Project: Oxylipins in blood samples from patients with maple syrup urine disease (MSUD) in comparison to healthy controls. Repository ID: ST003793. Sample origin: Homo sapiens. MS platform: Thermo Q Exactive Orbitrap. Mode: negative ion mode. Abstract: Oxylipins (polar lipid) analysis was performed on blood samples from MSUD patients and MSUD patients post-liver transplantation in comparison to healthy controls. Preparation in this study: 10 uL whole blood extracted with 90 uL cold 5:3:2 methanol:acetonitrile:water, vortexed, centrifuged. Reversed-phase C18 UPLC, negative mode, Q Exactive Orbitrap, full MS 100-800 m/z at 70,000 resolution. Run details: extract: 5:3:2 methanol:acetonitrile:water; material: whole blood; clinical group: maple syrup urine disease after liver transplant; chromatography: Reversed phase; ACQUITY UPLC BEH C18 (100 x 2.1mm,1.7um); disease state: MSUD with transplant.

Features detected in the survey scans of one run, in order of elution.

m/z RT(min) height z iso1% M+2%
136.931 0.93 9.1e4 - - -
249.099 0.94 1.0e5 - - -
128.958 0.94 2.1e5 - - -
165.077 0.95 2.6e5 - - -
194.927 0.95 1.5e5 - - -
362.051 0.95 1.4e5 - - -
151.070 0.95 1.4e5 - - -
108.055 0.95 1.3e5 - - -
175.072 0.95 1.1e5 - - -
117.049 0.95 1.5e5 - - -
390.988 0.95 1.3e5 - - -
136.039 0.95 1.1e5 - - -
463.943 0.95 1.1e5 - - -
204.077 0.96 1.3e5 - - -
196.894 0.96 1.3e5 - - -
318.512 0.96 1.3e5 - - -
117.045 0.96 1.1e5 - - -
303.003 0.96 8.5e4 - - -
609.954 0.97 2.4e5 - - -
213.088 0.97 1.4e5 - - -
343.978 0.97 9.6e4 - - -
119.060 0.97 8.1e4 - - -
259.130 0.97 8.0e4 - - -
169.086 0.97 7.4e4 - - -
246.941 0.97 3.3e5 - - -
124.039 0.97 3.2e5 - - -
156.066 0.97 2.2e5 - - -
260.115 0.97 1.0e5 - - -
429.011 0.97 9.8e4 - - -
353.840 0.97 8.2e4 - - -
201.087 0.98 2.3e5 - - -
579.027 0.98 1.8e5 - - -
190.988 0.98 1.4e5 - - -
139.086 0.98 1.1e5 - - -
263.115 0.98 9.1e4 - - -
274.131 0.98 7.5e4 - - -
268.130 0.98 7.6e4 - - -
117.050 0.99 3.1e5 - - -
192.114 0.99 1.4e5 - - -
209.949 0.99 1.2e5 - - -
384.912 0.99 1.0e5 - - -
183.048 0.99 9.8e4 - - -
259.120 0.99 9.6e4 - - -
236.985 0.99 1.8e5 - - -
240.004 1.00 1.1e5 - - -
463.954 1.00 1.0e5 - - -
243.171 1.00 1.0e5 - - -
497.045 1.00 9.7e4 - - -
121.059 1.00 9.6e4 - - -
248.140 1.00 8.7e4 - - -
165.085 1.00 9.6e4 - - -
142.050 1.01 2.0e5 - - -
179.045 1.01 1.2e5 - - -
441.962 1.01 1.1e5 - - -
242.104 1.01 1.1e5 - - -
153.946 1.01 8.1e4 - - -
164.956 1.01 2.6e5 - - -
250.033 1.01 2.3e5 - - -
264.964 1.01 1.4e5 - - -
193.109 1.01 1.4e5 - - -
226.927 1.01 1.3e5 - - -
154.974 1.01 1.1e5 - - -
240.051 1.01 1.0e5 - - -
168.077 1.02 4.1e5 - - -
236.104 1.02 3.1e5 - - -
179.082 1.02 2.8e5 - - -
192.077 1.02 2.8e5 - - -
179.093 1.02 1.9e5 - - -
204.114 1.02 1.7e5 - - -
152.071 1.02 1.6e5 - - -
234.125 1.02 1.3e5 - - -
142.040 1.02 1.0e5 - - -
227.104 1.02 9.4e4 - - -
214.083 1.02 8.8e4 - - -
169.086 1.02 8.6e4 - - -
188.884 1.02 8.4e4 - - -
344.012 1.02 8.3e4 - - -
252.135 1.02 8.0e4 - - -
353.996 1.03 2.9e5 - - -
129.065 1.03 2.0e5 - - -
128.932 1.03 2.0e5 - - -
171.011 1.03 1.4e5 - - -
210.124 1.03 1.2e5 - - -
294.146 1.03 1.2e5 - - -
191.082 1.03 9.4e4 - - -
213.124 1.03 8.7e4 - - -
209.129 1.03 8.1e4 - - -
229.109 1.04 2.0e5 - - -
411.926 1.04 1.5e5 - - -
232.120 1.04 1.1e5 - - -
249.099 1.04 7.7e4 - - -
135.044 1.04 9.6e4 - - -
250.120 1.04 8.5e4 - - -
136.931 1.04 8.2e4 - - -
190.987 1.05 1.0e5 - - -
140.058 1.05 9.0e4 - - -
237.014 1.06 3.3e5 - - -
237.005 1.06 3.2e5 - - -
158.081 1.06 2.2e5 - - -
201.016 1.06 1.4e5 - - -
254.115 1.06 1.1e5 - - -
180.113 1.06 9.5e4 - - -
184.097 1.06 8.6e4 - - -
126.935 1.06 2.9e5 - - -
231.036 1.06 2.5e5 - - -
177.011 1.06 2.5e5 - - -
229.069 1.06 2.5e5 - - -
219.978 1.06 2.5e5 - - -
484.040 1.06 1.4e5 - - -
175.988 1.06 1.4e5 - - -
319.071 1.06 1.4e5 - - -
435.927 1.06 1.2e5 - - -
165.018 1.06 1.1e5 - - -
209.949 1.06 1.1e5 - - -
269.101 1.07 4.3e5 - - -
362.920 1.07 2.0e5 - - -
291.040 1.07 1.0e5 - - -
285.075 1.07 8.4e4 - - -
337.978 1.08 1.5e5 - - -
215.001 1.08 1.0e5 - - -
688.997 1.08 7.2e4 - - -
172.990 1.08 4.2e5 - - -
137.023 1.08 2.3e5 - - -
345.109 1.08 1.1e5 - - -
204.981 1.08 1.1e5 - - -
463.943 1.08 1.0e5 - - -
193.883 1.08 7.8e4 - - -
129.049 1.09 3.6e5 - - -
136.963 1.09 1.3e5 - - -
331.071 1.09 1.2e5 - - -
315.002 1.09 1.2e5 - - -
168.066 1.09 9.6e4 - - -
163.050 1.09 8.8e4 - - -
344.183 1.09 1.4e5 - - -
188.092 1.09 1.3e5 - - -
167.977 1.10 1.0e5 - - -
129.048 1.11 1.9e5 - - -
260.115 1.11 9.9e4 - - -
153.946 1.11 7.8e4 - - -
460.176 1.11 1.0e5 - - -
631.937 1.11 1.0e5 - - -
297.075 1.12 1.0e5 - - -
135.019 1.12 7.1e4 - - -
227.032 1.12 9.0e4 - - -
185.081 1.13 1.8e5 - - -
161.071 1.13 1.5e5 - - -
244.120 1.13 1.3e5 - - -
195.088 1.13 1.2e5 - - -
128.016 1.13 1.0e5 - - -
158.071 1.13 9.9e4 - - -
190.061 1.13 9.7e4 - - -
214.073 1.13 7.7e4 - - -
190.098 1.14 4.0e5 - - -
191.093 1.14 3.7e5 - - -
217.109 1.14 3.6e5 - - -
151.087 1.14 2.7e5 - - -
170.081 1.14 1.6e5 - - -
152.001 1.14 1.4e5 - - -
177.066 1.14 1.2e5 - - -
219.125 1.14 1.2e5 - - -
263.115 1.14 1.1e5 - - -
182.056 1.14 1.0e5 - - -
135.030 1.14 9.6e4 - - -
243.125 1.14 9.3e4 - - -
232.109 1.14 9.3e4 - - -
208.072 1.14 8.9e4 - - -
248.115 1.14 8.8e4 - - -
274.131 1.14 8.4e4 - - -
104.024 1.14 8.3e4 - - -
180.113 1.14 8.1e4 - - -
249.099 1.14 8.1e4 - - -
138.018 1.14 8.0e4 - - -
231.088 1.14 7.5e4 - - -
277.984 1.14 3.0e5 - - -
209.104 1.14 1.4e5 - - -
265.030 1.14 8.4e4 - - -
319.994 1.15 9.2e4 - - -
202.988 1.15 7.6e4 - - -
249.014 1.15 2.7e5 - - -
189.011 1.15 2.3e5 - - -
547.957 1.15 1.3e5 - - -
213.017 1.15 1.2e5 - - -
524.939 1.15 1.0e5 - - -
311.024 1.15 7.0e4 - - -
167.056 1.15 6.8e4 - - -
215.093 1.16 1.9e5 - - -
343.071 1.16 1.6e5 - - -
225.088 1.16 1.3e5 - - -
266.115 1.16 1.1e5 - - -
310.976 1.16 9.2e4 - - -
327.094 1.16 8.9e4 - - -
195.050 1.16 8.5e4 - - -
104.042 1.16 7.8e4 - - -
278.982 1.16 7.6e4 - - -
248.985 1.16 1.5e5 - - -
327.001 1.16 1.4e5 - - -
381.107 1.16 1.3e5 - - -
101.059 1.16 1.1e5 - - -
742.069 1.16 9.4e4 - - -
558.065 1.16 9.2e4 - - -
441.962 1.16 8.2e4 - - -
243.036 1.17 4.0e5 - - -
604.906 1.17 2.8e5 - - -
241.069 1.17 2.5e5 - - -
129.061 1.17 2.3e5 - - -
276.986 1.17 2.2e5 - - -
129.062 1.17 1.2e5 - - -
303.040 1.17 8.8e4 - - -
233.007 1.17 8.3e4 - - -
373.979 1.17 6.5e4 - - -
558.900 1.17 4.2e5 - - -
496.040 1.17 1.6e5 - - -
127.039 1.17 1.5e5 - - -
225.060 1.17 9.8e4 - - -
344.017 1.17 9.1e4 - - -
268.973 1.17 8.0e4 - - -
208.983 1.17 6.5e4 - - -
448.004 1.18 2.0e5 - - -
179.101 1.18 1.8e5 - - -
606.075 1.18 8.5e4 - - -
134.060 1.19 2.5e5 - - -
241.012 1.19 8.3e4 - - -
301.949 1.20 2.9e5 - - -
246.038 1.20 1.2e5 - - -
103.013 1.20 7.3e4 - - -
429.011 1.20 6.9e4 - - -
384.901 1.20 1.8e5 - - -
129.050 1.21 2.7e5 - - -
139.039 1.21 1.1e5 - - -
208.973 1.21 6.9e4 - - -
241.119 1.22 2.8e5 - - -
282.146 1.22 8.9e4 - - -
232.109 1.22 8.7e4 - - -
270.146 1.22 6.4e4 - - -
576.911 1.22 3.9e5 - - -
189.854 1.22 1.1e5 - - -
167.977 1.22 9.2e4 - - -
402.995 1.22 8.7e4 - - -
604.070 1.22 8.7e4 - - -
441.962 1.22 8.7e4 - - -
323.885 1.22 8.1e4 - - -
186.113 1.23 1.1e5 - - -
190.882 1.23 7.0e4 - - -
195.050 1.23 5.9e4 - - -
185.117 1.23 7.6e4 - - -
216.909 1.24 2.0e5 - - -
122.984 1.24 6.2e4 - - -
256.130 1.25 2.0e5 - - -
189.112 1.25 1.7e5 - - -
211.108 1.25 9.9e4 - - -
229.119 1.25 7.5e4 - - -
239.140 1.25 7.3e4 - - -
171.113 1.25 8.5e4 - - -
173.117 1.25 7.7e4 - - -
338.067 1.25 5.9e4 - - -
118.050 1.26 9.9e4 - - -
209.129 1.26 8.9e4 - - -
631.937 1.26 7.4e4 - - -
146.081 1.26 1.9e5 - - -
193.098 1.26 1.4e5 - - -
213.124 1.26 1.2e5 - - -
126.066 1.26 6.7e4 - - -
224.140 1.26 6.6e4 - - -
207.050 1.26 5.6e4 - - -
439.130 1.27 7.0e4 - - -
376.945 1.27 5.9e4 - - -
122.060 1.27 7.8e4 - - -
369.983 1.27 7.6e4 - - -
243.125 1.28 7.3e4 - - -
190.882 1.29 6.0e4 - - -
156.915 1.29 5.8e4 - - -
264.933 1.29 5.2e4 - - -
286.921 1.29 5.0e4 - - -
207.113 1.29 1.1e5 - - -
203.005 1.29 5.6e4 - - -
164.934 1.30 1.9e5 - - -
429.011 1.30 6.1e4 - - -
116.920 1.30 6.1e4 - - -
411.983 1.30 2.8e5 - - -
332.927 1.30 1.4e5 - - -
556.245 1.30 8.4e4 - - -
153.018 1.30 8.1e4 - - -
138.018 1.30 6.6e4 - - -
321.870 1.31 1.6e5 - - -
131.089 1.31 7.3e4 - - -
606.075 1.31 7.1e4 - - -
264.971 1.31 6.4e4 - - -
207.050 1.31 6.0e4 - - -
237.124 1.31 5.6e4 - - -
117.045 1.31 5.6e4 - - -
166.086 1.32 1.0e5 - - -
558.065 1.32 6.0e4 - - -
164.947 1.32 2.4e5 - - -
182.081 1.32 1.2e5 - - -
189.007 1.32 1.0e5 - - -
370.886 1.32 9.3e4 - - -
209.064 1.32 7.8e4 - - -
172.061 1.32 6.5e4 - - -
236.878 1.32 6.1e4 - - -
173.056 1.32 5.0e4 - - -
154.086 1.33 1.9e5 - - -
103.013 1.33 6.6e4 - - -
198.113 1.33 6.1e4 - - -
264.933 1.33 5.0e4 - - -
158.974 1.34 1.9e5 - - -
115.014 1.34 5.4e4 - - -
248.909 1.34 6.9e4 - - -
188.092 1.34 5.5e4 - - -
141.055 1.34 5.5e4 - - -
132.065 1.35 1.5e5 - - -
150.946 1.35 6.2e4 - - -
211.001 1.35 5.4e4 - - -
108.044 1.35 3.8e5 - - -
157.097 1.35 2.4e5 - - -
184.097 1.35 1.4e5 - - -
139.086 1.35 1.2e5 - - -
198.885 1.35 6.3e4 - - -
156.915 1.35 6.1e4 - - -
168.102 1.35 5.5e4 - - -
255.135 1.36 2.8e5 - - -
236.140 1.36 1.5e5 - - -
128.070 1.36 1.2e5 - - -
195.113 1.36 1.0e5 - - -
377.921 1.36 9.4e4 - - -
156.998 1.36 9.0e4 - - -
354.922 1.36 7.3e4 - - -
197.129 1.36 7.1e4 - - -
275.152 1.36 6.9e4 - - -
373.979 1.36 6.4e4 - - -
138.018 1.36 5.9e4 - - -
227.140 1.36 5.9e4 - - -
216.124 1.37 1.3e5 - - -
124.058 1.37 7.6e4 - - -
115.050 1.37 4.8e4 - - -
205.098 1.38 6.6e4 - - -
264.136 1.38 6.4e4 - - -
101.034 1.38 5.7e4 - - -
180.912 1.39 2.9e5 - - -
227.104 1.39 9.1e4 - - -
210.077 1.39 7.2e4 - - -
335.048 1.39 6.1e4 - - -
116.923 1.39 5.3e4 - - -
225.124 1.39 2.8e5 - - -
173.092 1.39 7.8e4 - - -
224.140 1.39 6.8e4 - - -
247.013 1.39 6.1e4 - - -
402.995 1.39 6.1e4 - - -
189.087 1.39 5.3e4 - - -
273.146 1.39 4.8e4 - - -
167.045 1.40 6.2e4 - - -
137.054 1.40 5.7e4 - - -
250.156 1.41 6.0e4 - - -
154.097 1.41 1.5e5 - - -
317.864 1.41 1.1e5 - - -
291.408 1.41 9.4e4 - - -
181.097 1.42 2.8e5 - - -
127.058 1.42 5.7e4 - - -
190.061 1.42 5.6e4 - - -
102.018 1.42 5.3e4 - - -
348.905 1.42 3.1e5 - - -
186.929 1.42 1.7e5 - - -
222.124 1.42 1.5e5 - - -
184.108 1.42 7.7e4 - - -
196.894 1.42 7.4e4 - - -
208.953 1.42 7.3e4 - - -
366.877 1.42 6.6e4 - - -
259.120 1.42 6.6e4 - - -
260.916 1.42 6.6e4 - - -
263.151 1.42 5.4e4 - - -
335.874 1.43 4.3e5 - - -
172.097 1.43 2.3e5 - - -
226.918 1.43 1.5e5 - - -
559.903 1.43 6.5e4 - - -
633.128 1.43 5.5e4 - - -
246.886 1.43 5.4e4 - - -
131.089 1.43 5.2e4 - - -
203.001 1.43 6.2e4 - - -
231.932 1.43 5.7e4 - - -
191.947 1.44 7.1e4 - - -
123.066 1.44 6.3e4 - - -
159.938 1.44 5.9e4 - - -
183.113 1.45 1.8e5 - - -
199.108 1.45 1.4e5 - - -
208.973 1.45 7.3e4 - - -
146.024 1.45 9.5e4 - - -
138.018 1.45 5.8e4 - - -
308.916 1.46 1.9e5 - - -
353.840 1.46 8.2e4 - - -
142.086 1.46 6.5e4 - - -
116.931 1.46 6.2e4 - - -
110.060 1.46 5.8e4 - - -
215.103 1.47 1.1e5 - - -
268.130 1.47 7.1e4 - - -
126.074 1.47 6.6e4 - - -
167.101 1.47 6.3e4 - - -
177.102 1.47 5.2e4 - - -
169.097 1.47 3.4e5 - - -
180.113 1.47 9.0e4 - - -
266.151 1.47 8.6e4 - - -
742.069 1.47 5.8e4 - - -
